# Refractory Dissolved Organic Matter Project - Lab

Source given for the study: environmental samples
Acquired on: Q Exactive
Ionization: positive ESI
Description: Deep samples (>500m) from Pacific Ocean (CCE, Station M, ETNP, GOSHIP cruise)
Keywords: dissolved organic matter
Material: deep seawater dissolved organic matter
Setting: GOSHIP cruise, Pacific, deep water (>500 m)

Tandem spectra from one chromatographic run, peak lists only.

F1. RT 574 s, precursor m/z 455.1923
M/Z	146.9812	265.0802	319.1269	320.1302	321.1425	419.2153	420.2187	455.1914
Int.	10	4	26	3	9	100	18	10

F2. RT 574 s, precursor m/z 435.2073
M/Z	146.9814	155.0675	160.9606	203.0439	217.0231	235.0336	279.0598	335.1221	336.1256	435.2105
Int.	53	4	18	14	11	44	4	100	14	80

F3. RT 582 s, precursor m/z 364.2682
M/Z	59.0301	67.9863	69.9409	75.0713	123.1252	143.1053	218.9233	252.0873	332.2197	346.2744
Int.	22	23	23	24	24	38	27	45	28	100

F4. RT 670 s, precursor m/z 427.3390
M/Z	53.9265	60.9697	99.0234	109.1009	111.0801	133.0063	174.0747	182.2303	217.2328	224.1840	264.9603	324.2855	342.2224	412.3021	427.3421
Int.	1	2	2	3	2	2	1	1	2	2	2	2	3	2	100

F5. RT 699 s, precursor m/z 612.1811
M/Z	91.0569	114.0729	149.0445	167.0549	169.0514	221.0836	239.0943	240.0948	241.0913	268.9777	270.9749	285.0085	286.0092	287.0090	299.0608	300.0615	301.0584	303.0191	305.0185	346.9722	355.0689	356.0694	357.0669	373.0783	374.0800	375.0770	417.0344	420.9918
Int.	42	9	10	27	7	11	55	18	25	8	7	21	11	16	39	17	32	11	9	8	59	42	100	10	8	18	9	19

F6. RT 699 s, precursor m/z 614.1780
M/Z	91.0567	93.0535	114.0729	167.0546	169.0510	239.0941	240.0944	241.0914	242.0928	270.9741	285.0065	286.0082	287.0066	299.0609	300.0619	301.0583	302.0591	303.0563	305.0181	355.0685	356.0697	357.0664	358.0666	359.0647	375.0783	377.0756	420.9912	422.9883
Int.	42	9	9	22	12	34	19	39	10	9	10	11	24	14	14	49	15	11	12	22	25	100	45	54	15	13	14	16

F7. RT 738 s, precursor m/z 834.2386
M/Z	91.0569	114.0732	149.0444	167.0548	221.0840	225.0424	239.0941	240.0961	241.0905	281.0528	285.0089	299.0607	300.0609	301.0587	303.0194	344.9755	346.9756	355.0688	356.0686	357.0671	359.0272	360.0284	361.0257	373.0785	415.0407	417.0323	418.9977	420.9928
Int.	30	10	19	56	15	33	86	19	17	9	22	100	37	41	11	14	8	80	37	46	46	19	30	12	9	12	9	11

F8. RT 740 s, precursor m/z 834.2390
M/Z	91.0568	149.0439	167.0548	221.0836	225.0418	226.0431	239.0942	240.0952	241.0905	268.9784	285.0084	299.0607	300.0609	301.0587	303.0186	344.9740	346.9758	355.0687	356.0697	357.0669	359.0274	360.0279	361.0244	373.0786	375.0785	417.0361	418.9977	420.9944
Int.	34	17	51	14	26	8	75	20	17	12	25	100	29	41	16	12	8	74	34	43	42	16	27	17	10	8	8	8

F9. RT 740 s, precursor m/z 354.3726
M/Z	54.9157	63.9787	103.0746	124.9557	185.0264	188.1584	237.9758	284.2938	311.1786	325.1937	339.2093	354.3724
Int.	1	1	1	1	1	1	1	4	2	1	2	100

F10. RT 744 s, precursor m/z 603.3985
M/Z	146.9812	203.0439	221.0542	283.2624	321.1426
Int.	11	5	7	14	100

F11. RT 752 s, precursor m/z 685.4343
M/Z	670.4058	685.4341
Int.	1	100

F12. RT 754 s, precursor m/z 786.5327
M/Z	97.9732	104.1324	112.0640	152.0252	171.9818	225.7675	233.0869	388.0022	405.0750	407.3096	505.6886	572.0485	638.1490	740.7662	755.0391	786.5347
Int.	6	6	6	6	6	5	6	6	6	6	6	7	6	7	6	100

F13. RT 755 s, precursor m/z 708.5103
M/Z	55.0295	439.2017	495.2642	551.3265	607.3886	663.4510
Int.	5	7	100	100	36	4

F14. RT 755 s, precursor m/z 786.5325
M/Z	102.0593	102.0916	102.8815	161.0329	246.9735	386.9748	402.7545	527.7183	719.2267	779.3681	786.5334
Int.	6	6	6	6	6	9	6	6	7	9	100

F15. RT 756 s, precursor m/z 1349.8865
M/Z	58.9717	62.0272	104.9761	125.8808	129.9005	204.8939	217.1268	420.7575	569.3881	615.1378	678.2401	685.4340	686.4370	687.4380	1008.8680
Int.	5	5	7	6	8	6	6	6	6	7	7	54	100	48	9

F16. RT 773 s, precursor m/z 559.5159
M/Z	385.1803	559.5147
Int.	1	100

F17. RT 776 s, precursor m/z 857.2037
M/Z	85.8961	95.1320	112.0292	207.8860	234.7658	243.1448	244.7841	279.2979	279.9484	288.0272	391.9732	398.3896	435.7624	561.4884	584.3495	668.9024	812.1239	857.2017
Int.	1	4	1	1	1	1	1	1	1	1	1	1	1	1	1	1	1	100

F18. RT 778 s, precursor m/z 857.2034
M/Z	68.9926	76.0055	95.1324	97.8606	155.8754	168.9507	222.8749	242.0401	389.1450	416.4558	497.7594	561.4893	578.5840	647.4940	743.4230	842.1740	855.2106	857.2021
Int.	1	1	4	1	1	1	1	1	1	1	1	1	1	1	1	1	2	100

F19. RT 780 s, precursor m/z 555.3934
M/Z	263.1976	313.1794	314.1832	315.1765	555.3908
Int.	5	31	54	100	17

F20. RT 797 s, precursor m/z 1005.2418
M/Z	56.9919	60.0745	61.0204	78.0344	121.1107	141.1124	161.1813	179.1206	182.8391	291.2946	399.1924	440.3501	588.3569	593.0759	597.5974	606.3625	817.6616	877.0816	1003.2462	1005.2395
Int.	2	1	1	1	1	1	1	2	2	1	1	2	1	2	1	1	1	2	2	100

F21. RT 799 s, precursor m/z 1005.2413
M/Z	63.9312	75.0914	123.1163	124.0183	178.1310	181.9336	191.9692	437.2257	488.5923	495.4736	513.2880	628.2332	653.4906	776.4528	799.6347	920.3722	954.8196	1005.2384
Int.	2	2	2	2	2	2	2	3	2	2	2	2	2	2	2	3	2	100

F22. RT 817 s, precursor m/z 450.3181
M/Z	50.0353	358.3064	360.3224	376.3143	404.3129	450.3180
Int.	5	19	95	4	9	100

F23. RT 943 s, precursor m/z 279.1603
M/Z	57.0233	70.9253	74.9836	149.0231	157.0653	159.8680	163.0739	167.0330	176.9496	182.2363	191.1056	205.0850	215.1061	219.1010	233.1154	261.1112	261.1510	279.1613
Int.	25	24	21	100	25	22	28	29	23	23	55	28	47	88	55	67	33	74

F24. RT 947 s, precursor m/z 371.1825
M/Z	52.0253	54.0246	54.9686	73.0279	91.0568	114.0726	139.0508	149.1247	156.0168	167.0541	185.0341	225.0906	235.2830	245.8589	268.9783	285.0080	286.9892	299.0613	303.0196	324.1547	355.0717	371.1863
Int.	5	4	4	100	36	7	4	5	5	6	5	5	5	4	11	20	7	7	13	5	14	7

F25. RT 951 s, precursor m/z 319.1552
M/Z	65.0490	78.0156	86.9053	96.9536	189.0893	199.1099	201.0339	203.1045	221.1883	227.1046	231.1001	231.1363	233.1174	241.1206	245.1147	255.1370	259.0947	259.1311	260.2796	273.1107	273.1484	273.1821	275.1245	277.3265	283.1297	301.1066	301.1414	319.1527
Int.	6	6	6	5	10	9	5	11	6	10	10	14	6	6	14	14	15	17	6	13	34	6	6	6	10	12	34	100

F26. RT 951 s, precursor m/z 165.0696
M/Z	95.0849	105.0691	109.1003	119.0484	119.0845	123.0432	123.0796	137.0592	137.0950	147.0796	165.0692
Int.	1	1	1	1	1	1	1	2	2	2	100

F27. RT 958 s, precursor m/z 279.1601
M/Z	57.9331	64.8936	69.9647	83.0315	124.0851	149.0227	167.0329	175.0752	187.1104	191.1061	201.0910	205.0857	205.1213	205.9582	219.0647	219.1021	233.1164	261.1117	261.1484	279.1609
Int.	15	14	14	14	17	100	41	25	17	24	24	18	15	16	17	41	44	23	16	57
